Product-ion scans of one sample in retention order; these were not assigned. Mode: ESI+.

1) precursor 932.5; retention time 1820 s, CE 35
898.8:100 861.0:94 837.3:83 757.9:75 775.2:47 527.4:38 892.6:36 855.2:34 896.7:27 688.1:21 862.1:19 765.9:19 876.6:19 899.9:17

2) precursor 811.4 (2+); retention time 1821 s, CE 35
736.7:100 680.2:55 737.6:28 788.5:22 680.9:22 1165.5:21 722.8:16 793.7:15 666.1:12 1164.5:11 1066.4:10 1166.4:10 1222.5:9 723.5:7

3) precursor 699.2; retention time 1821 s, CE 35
347.1:100 353.0:9 260.2:9 331.1:7 314.1:4 332.1:4

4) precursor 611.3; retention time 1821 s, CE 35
450.1:100 399.3:97 449.2:73 398.2:70 579.2:44 397.2:41 448.2:21 195.1:16 438.2:14 366.3:12 367.3:12 370.2:12 369.3:10 437.2:8

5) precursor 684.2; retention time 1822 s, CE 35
361.1:100 362.2:93 323.0:5

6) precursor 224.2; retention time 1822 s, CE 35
208.2:100 207.1:88 183.1:29 178.2:20 196.9:11 206.1:9 193.0:9 165.0:8 200.9:8 214.8:6 153.3:5

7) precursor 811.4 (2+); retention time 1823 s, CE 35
736.8:100 680.5:50 737.5:32 1165.5:21 788.5:20 679.8:10 1164.5:10 666.2:10 723.0:10 1222.5:10 1066.5:9 794.0:9 1166.5:7 1065.6:6

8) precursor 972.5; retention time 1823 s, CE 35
439.3:100 928.3:40 581.7:32 476.5:26 926.2:20 477.1:15 324.4:12

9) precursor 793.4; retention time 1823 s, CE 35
775.3:100 385.4:83 696.2:81 460.9:76 736.5:73 704.9:71 748.2:65 288.9:59 272.1:47 437.9:39 756.8:36 447.4:34 616.3:32 703.3:31

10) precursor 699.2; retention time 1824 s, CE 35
347.1:100 353.1:8 331.1:7 260.1:6 314.1:5 332.1:4

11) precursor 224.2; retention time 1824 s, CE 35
207.2:100 208.2:99 183.1:60 216.1:24 165.2:21 178.3:18 193.1:14 189.2:9 197.1:9 206.2:8 153.9:8 195.2:8 144.9:6 160.9:5

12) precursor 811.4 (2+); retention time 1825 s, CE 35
737.0:100 680.2:60 722.8:18 1165.6:16 788.3:14 681.0:13 736.4:12 666.5:12 1164.7:10 793.7:10 789.0:8 1066.5:8 1166.6:7 1222.6:6

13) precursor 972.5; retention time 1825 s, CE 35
439.3:100 741.6:30 810.6:12 854.5:7 725.4:5 792.2:5

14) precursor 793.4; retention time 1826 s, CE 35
775.1:100 617.0:53 360.9:47 719.3:40 355.4:36 379.2:36 765.3:23 750.6:20 711.4:18 586.2:14 680.4:11 691.5:11 649.4:9 396.2:9

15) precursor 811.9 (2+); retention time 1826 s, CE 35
737.2:100 680.8:38 680.2:24 666.8:22 738.0:20 788.7:17 1166.5:14 723.3:13 794.0:13 1165.6:11 1223.5:8 681.6:6 789.6:6 728.5:5

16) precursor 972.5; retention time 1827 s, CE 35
439.3:100 696.1:8 792.5:8 699.4:6 357.3:5 671.1:4

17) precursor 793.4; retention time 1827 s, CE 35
772.4:100 718.8:47 776.6:32 473.0:23 665.2:23 645.5:22 749.1:21 494.1:21 620.5:20 544.5:17 616.9:17 730.5:17 300.4:15 251.5:12

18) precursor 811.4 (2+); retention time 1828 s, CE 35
737.2:100 680.4:68 736.5:26 1165.5:22 788.3:22 789.0:15 666.2:15 722.8:14 1222.6:11 1166.6:10 793.7:8 1066.5:7 1164.6:7 727.8:6

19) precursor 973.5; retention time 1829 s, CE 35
439.3:100 440.2:95 818.1:40 686.5:34 882.9:30 394.3:28 892.5:23 584.4:16 515.5:15 422.4:7 509.6:4

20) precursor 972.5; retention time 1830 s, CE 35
439.2:100 393.3:17 724.4:13 747.4:11 752.4:10 676.3:10 421.3:6 810.1:6 934.4:6 383.2:5

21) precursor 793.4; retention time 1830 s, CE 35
774.6:100 747.6:36 751.8:32 344.1:27 665.3:27 550.9:24 656.9:22 540.2:16 776.5:15 777.5:15 761.7:12 749.7:11 331.4:11 662.3:9

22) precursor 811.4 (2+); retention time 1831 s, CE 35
736.7:100 680.2:54 737.4:28 788.4:18 1165.5:18 723.1:15 680.9:11 666.2:8 1164.5:8 1066.4:7 1222.5:7 1166.7:7 728.1:6 789.1:6

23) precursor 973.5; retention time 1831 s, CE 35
440.3:100 439.3:37 812.4:31 741.6:20 671.5:14 441.9:13 355.0:9 885.5:8 776.5:6

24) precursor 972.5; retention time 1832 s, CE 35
439.2:100 810.8:26 351.0:13 329.1:9 342.9:8

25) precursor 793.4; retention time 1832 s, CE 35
747.7:100 764.4:93 761.2:69 756.8:59 645.7:45 533.4:41 698.9:39 658.9:31 779.8:29 774.6:28 675.1:19 775.2:18 616.9:17 394.3:15

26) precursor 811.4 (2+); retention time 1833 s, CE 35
736.8:100 680.2:53 737.4:34 788.5:24 722.9:19 1165.5:17 681.0:14 666.2:13 1164.5:11 1066.5:9 794.0:8 1222.5:7 793.3:5 727.8:5

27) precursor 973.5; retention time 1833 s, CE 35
439.6:100 440.4:85 883.6:85 343.5:65 480.4:53 597.9:51 609.2:46 802.4:45 746.9:44 654.0:32 577.5:22 564.5:13

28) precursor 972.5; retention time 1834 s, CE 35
439.2:100 849.2:86 519.3:31 393.5:31 746.8:25 421.5:11 626.1:8 640.4:6

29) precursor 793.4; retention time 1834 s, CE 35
774.2:100 772.4:63 750.9:35 735.1:31 737.2:23 719.6:13 774.8:13 631.2:11 643.6:9 611.5:8 587.4:7 570.4:7 620.2:7 678.4:7

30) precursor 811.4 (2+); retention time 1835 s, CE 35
736.8:100 680.1:52 737.5:34 1165.5:18 680.9:17 666.5:16 723.0:14 788.2:12 728.0:10 1164.5:10 788.9:9 1222.6:9 793.3:8 793.9:7

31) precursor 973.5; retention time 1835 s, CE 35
440.4:100 810.5:37 439.3:32 527.2:31 686.8:24 601.4:20 671.4:18 882.9:11 940.6:10 748.3:10

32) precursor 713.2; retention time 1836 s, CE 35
361.1:100 353.1:7 346.1:4

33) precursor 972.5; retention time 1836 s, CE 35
920.6:100 439.5:94 438.9:88 791.4:54 954.6:27 393.7:22 681.4:15

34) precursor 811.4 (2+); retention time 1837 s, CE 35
737.0:100 680.3:70 788.4:21 736.3:20 722.9:19 666.2:15 1165.6:15 1164.6:10 1222.5:9 794.1:8 793.2:7 1066.5:6 789.1:6 1166.5:5

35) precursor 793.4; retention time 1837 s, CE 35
719.1:100 450.7:87 431.2:71 763.0:67 720.2:66 755.2:61 703.1:60 600.4:56 750.8:49 775.6:47 360.1:43 680.6:42 776.3:39 436.0:37

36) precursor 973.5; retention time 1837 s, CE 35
440.2:100 733.2:59 439.3:38 811.5:10 394.2:10 383.2:6 619.3:5 954.9:4

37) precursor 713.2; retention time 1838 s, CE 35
361.1:100 353.1:8

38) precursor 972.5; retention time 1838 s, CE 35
439.4:100 627.2:16 653.7:11 620.1:6 897.4:5 936.2:5 583.6:4 776.2:4

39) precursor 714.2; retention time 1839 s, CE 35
362.1:100 361.1:88 353.0:9 354.1:7 346.1:6 329.1:5 328.1:4

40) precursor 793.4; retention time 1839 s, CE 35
753.9:100 764.5:52 779.9:48 668.9:48 775.5:28 631.1:25 553.4:24 621.4:23 558.3:21 746.5:18 455.1:18 725.5:18 761.3:17 721.4:17

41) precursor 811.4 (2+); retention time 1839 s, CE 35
736.7:100 680.2:54 737.4:31 680.9:23 1165.5:23 722.9:22 788.3:16 788.9:12 793.6:10 666.6:9 1164.5:8 665.9:8 1222.5:8 1166.6:7

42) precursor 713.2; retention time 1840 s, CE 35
361.2:100 353.0:8

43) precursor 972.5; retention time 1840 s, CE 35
439.2:100 810.3:47 613.4:26 774.8:22 393.2:15 653.7:10

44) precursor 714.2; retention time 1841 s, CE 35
362.1:100 361.1:93 353.1:9 354.1:7 346.1:6 328.1:5

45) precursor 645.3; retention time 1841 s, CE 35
613.2:100 522.1:13 490.2:7 448.2:6 595.2:5

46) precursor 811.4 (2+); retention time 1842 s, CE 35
736.7:100 680.2:53 737.5:37 680.9:23 722.8:19 788.3:16 1165.5:15 666.6:15 1164.5:11 793.6:11 1222.5:9 1066.5:8 1166.6:7 727.8:6

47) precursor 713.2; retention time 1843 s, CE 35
361.0:100 353.1:7 331.1:5 260.1:4

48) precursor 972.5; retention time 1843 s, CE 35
439.2:100 810.2:19

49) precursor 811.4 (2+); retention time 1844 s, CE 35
736.7:100 680.6:51 737.4:26 788.6:22 679.9:22 723.1:15 1165.6:14 793.6:13 666.2:13 1164.7:13 728.1:8 1222.5:8 1066.5:6 995.5:5

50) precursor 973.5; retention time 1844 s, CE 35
856.0:100 686.1:96 439.3:88 393.4:60 440.3:60 741.8:52 717.6:51 758.0:46 654.1:24 776.0:19 819.8:14

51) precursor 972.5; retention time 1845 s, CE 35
439.2:100 882.3:20 825.6:16 393.4:14 433.3:12 623.5:12

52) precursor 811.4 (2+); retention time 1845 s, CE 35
736.8:100 680.2:46 737.4:31 1165.5:18 680.9:17 788.5:16 722.7:15 666.4:14 1164.5:9 793.6:8 1066.5:8 1166.5:6 723.5:5 1222.6:4

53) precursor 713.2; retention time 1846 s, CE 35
361.1:100 353.0:9 328.1:5

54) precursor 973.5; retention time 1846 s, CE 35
440.5:100 439.2:80 936.6:61 955.3:23 835.3:14 318.8:7 775.6:6 394.4:5

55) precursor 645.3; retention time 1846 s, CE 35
613.2:100 522.2:11 490.2:6 595.2:5 448.1:4

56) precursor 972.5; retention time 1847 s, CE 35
439.4:100 809.3:16 393.5:10 626.6:9 810.1:7 687.2:7

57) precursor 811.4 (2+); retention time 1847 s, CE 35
736.7:100 680.2:55 737.4:35 788.5:25 1165.5:19 666.4:17 681.0:16 722.9:13 1222.5:9 1164.5:9 1066.5:8 793.4:7 1166.5:7 728.0:7

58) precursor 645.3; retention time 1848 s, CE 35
613.2:100 522.2:8 490.1:6 448.1:4

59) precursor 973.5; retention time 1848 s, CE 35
440.3:100 730.8:65 882.9:46 398.4:42 810.7:39 890.3:29 729.1:27 927.3:27 958.4:22 807.1:21 817.8:19 833.6:17 795.3:15 597.2:14

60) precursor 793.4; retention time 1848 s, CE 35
415.2:100 590.3:93 283.4:93 776.5:92 473.1:89 616.8:88 509.4:72 760.9:70 631.6:67 656.1:55 610.2:54 552.2:49 721.6:48 639.0:47

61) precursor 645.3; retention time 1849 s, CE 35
613.1:100 522.1:9 490.1:6 595.2:5 448.1:5

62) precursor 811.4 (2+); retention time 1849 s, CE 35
736.9:100 680.3:52 788.5:17 1165.6:16 666.2:9 722.8:8 1164.6:8 793.6:8 1066.5:6 1222.6:6 723.4:5 1166.6:5 667.0:4 1221.6:4

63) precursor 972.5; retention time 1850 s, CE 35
393.4:100 439.1:82 842.5:16 849.1:16 641.5:14 953.8:14 951.2:13 492.7:8 299.6:6 557.1:6 756.2:5 912.3:5 653.1:5

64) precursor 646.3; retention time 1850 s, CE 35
614.2:100 613.5:10 523.2:7 491.2:5 596.2:5

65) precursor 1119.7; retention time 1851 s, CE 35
1087.4:100 897.5:58 820.8:58 882.2:39 343.5:38 939.1:34 683.5:20

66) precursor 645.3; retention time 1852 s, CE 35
613.1:100 522.1:7 490.2:6 595.2:5 448.2:4

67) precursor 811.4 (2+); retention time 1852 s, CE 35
736.9:100 680.2:42 788.5:19 722.9:16 1165.5:14 666.3:13 681.0:11 793.7:9 728.0:7 1166.5:7 1066.4:7 1164.5:7 1222.6:6 1065.3:5

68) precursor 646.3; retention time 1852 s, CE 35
614.2:100 613.6:11 523.2:6 596.3:5 491.1:5

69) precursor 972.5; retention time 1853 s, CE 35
439.3:100 845.2:36 529.2:16 757.1:15 954.0:14 393.3:13 828.7:12

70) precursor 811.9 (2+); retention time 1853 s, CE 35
737.5:100 680.9:48 736.7:40 788.9:26 680.1:22 1166.6:15 723.5:13 1165.5:10 794.4:10 666.7:9 722.9:8 793.8:8 1223.6:7 1067.3:6

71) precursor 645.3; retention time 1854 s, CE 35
613.2:100 522.1:8 490.2:5 595.2:5 448.2:4

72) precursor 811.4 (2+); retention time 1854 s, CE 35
736.7:100 680.2:54 737.4:36 1165.6:21 788.3:18 666.2:15 681.0:13 722.8:11 793.7:10 1222.6:9 789.0:9 728.1:8 1164.5:7 1066.5:6

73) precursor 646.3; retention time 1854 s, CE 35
614.1:100 523.2:6

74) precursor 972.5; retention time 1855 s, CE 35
439.5:100 730.4:51 796.1:26 954.1:16 584.5:13 752.3:6

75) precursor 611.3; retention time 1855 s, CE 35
450.2:100 399.2:78 449.2:73 398.2:61 579.3:40 397.1:34 448.2:23 195.1:12 438.1:10 437.1:10 370.3:9 369.1:9 196.3:9 367.2:9

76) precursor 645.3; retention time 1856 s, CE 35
613.1:100 522.2:8 490.2:6 595.3:4

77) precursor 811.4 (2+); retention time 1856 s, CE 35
737.0:100 680.5:43 788.5:21 1165.6:18 666.2:11 736.3:11 679.8:11 722.7:10 793.7:8 1065.4:7 1164.5:7 1222.6:6 666.9:6 1066.5:5

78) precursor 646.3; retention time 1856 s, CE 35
614.1:100 523.1:6

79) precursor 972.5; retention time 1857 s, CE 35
810.6:100 439.3:85 671.5:37 421.3:30 747.1:22 814.9:12 775.5:12 392.7:5

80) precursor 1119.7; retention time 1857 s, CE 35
500.8:100 743.4:53 1015.0:40 957.6:20 810.3:12

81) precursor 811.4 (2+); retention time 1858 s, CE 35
736.8:100 680.1:47 737.6:20 788.5:20 1165.5:18 680.9:16 722.8:14 666.4:13 1164.6:10 793.5:9 1066.5:8 728.1:7 1222.6:7 1166.5:6

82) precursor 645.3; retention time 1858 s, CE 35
613.2:100 522.2:9 490.2:6 492.2:5 595.2:4 448.2:4

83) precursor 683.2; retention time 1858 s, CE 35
331.1:100 315.1:7 298.1:5 316.1:5

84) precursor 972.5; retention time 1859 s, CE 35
439.3:100 612.4:23 316.1:20 815.6:16 668.4:12

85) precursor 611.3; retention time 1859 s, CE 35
450.2:100 399.3:91 449.2:87 398.2:83 579.3:51 397.2:47 448.3:32 195.2:17 367.2:14 366.2:12 438.2:11 437.3:11 369.3:11 436.5:10

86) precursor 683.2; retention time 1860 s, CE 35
331.1:100 315.1:7 298.1:5 316.1:4

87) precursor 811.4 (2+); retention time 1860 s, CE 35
736.8:100 680.2:46 737.4:28 788.3:19 1165.5:16 681.0:14 722.8:13 666.2:12 793.7:12 1164.5:9 1222.5:9 727.9:8 1066.5:8 723.5:6

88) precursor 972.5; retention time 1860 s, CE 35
685.1:100 421.4:97 795.5:56 354.3:50 439.3:44 343.5:26

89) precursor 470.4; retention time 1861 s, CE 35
452.1:100 428.9:92 444.0:65 425.1:61 396.7:58 354.4:47 268.2:35 391.3:31 241.1:28 409.3:27 289.1:26 181.1:20 400.6:17 423.9:17

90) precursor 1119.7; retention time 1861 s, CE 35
951.9:100 1101.6:90 349.4:77 796.3:55 1075.7:31 569.1:13

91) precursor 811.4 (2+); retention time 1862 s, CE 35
736.7:100 680.2:64 737.4:39 788.5:24 722.9:23 1165.5:18 681.0:16 666.5:15 1066.5:10 793.6:10 1164.5:8 1222.5:6 1166.8:5 794.4:5

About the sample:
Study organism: Spinacia oleracea
Acquired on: LTQ-FT (Thermo Fisher Scientific)
Sample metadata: organism: Spinacia oleracea; tissue: leaf; cultivar: Nihon
Title: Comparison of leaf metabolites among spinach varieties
